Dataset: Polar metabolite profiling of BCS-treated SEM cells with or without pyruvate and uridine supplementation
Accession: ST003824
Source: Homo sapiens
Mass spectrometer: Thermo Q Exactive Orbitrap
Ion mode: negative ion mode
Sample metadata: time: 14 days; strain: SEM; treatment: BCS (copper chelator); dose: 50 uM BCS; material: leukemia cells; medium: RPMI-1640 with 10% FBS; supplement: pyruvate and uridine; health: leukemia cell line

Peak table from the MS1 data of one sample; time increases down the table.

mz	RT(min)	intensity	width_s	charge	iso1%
192.023	6.15	8.0e5	39	-	-
277.018	6.15	3.2e5	27	-	-
557.023	6.15	2.9e5	19	-	-
103.004	6.15	1.3e5	18	-	-
199.010	6.15	1.0e5	6	-	-
353.018	6.15	9.2e4	7	-	-
128.981	6.15	7.6e4	10	-	-
146.046	6.15	7.5e4	9	-	-
419.068	6.15	7.3e4	15	-	-
87.009	6.18	1.2e6	4	-	-
199.170	6.18	5.4e5	138	-	-
175.013	6.18	1.6e5	25	-	-
350.004	6.18	1.6e5	11	-	-
153.992	6.18	1.5e5	7	-	-
169.087	6.18	1.3e5	15	-	-
235.035	6.18	1.2e5	10	-	-
173.082	6.18	1.2e5	6	-	-
205.160	6.18	9.3e4	7	-	-
103.040	6.18	9.2e4	12	-	-
297.244	6.18	6.4e4	7	-	-
363.039	6.20	1.7e5	46	-	-
217.020	6.20	7.9e5	61	-	-
392.036	6.20	7.2e5	28	1	25
390.049	6.20	2.7e5	58	-	-
213.186	6.20	1.4e5	63	-	-
127.076	6.20	9.4e4	9	-	-
154.003	6.20	9.1e4	9	-	-
183.103	6.20	8.9e4	7	-	-
185.969	6.20	7.8e4	7	-	-
291.007	6.20	7.3e4	13	-	-
626.955	6.20	6.6e4	7	-	-
261.149	6.20	6.5e4	6	-	-
458.903	6.22	2.8e5	78	-	-
288.041	6.22	1.8e5	8	-	-
573.031	6.22	1.8e5	28	-	-
577.003	6.22	1.3e5	22	-	-
458.981	6.22	7.2e4	4	-	-
234.033	6.23	5.3e5	20	-	-
316.040	6.23	3.1e5	57	-	-
227.202	6.23	2.6e5	51	-	-
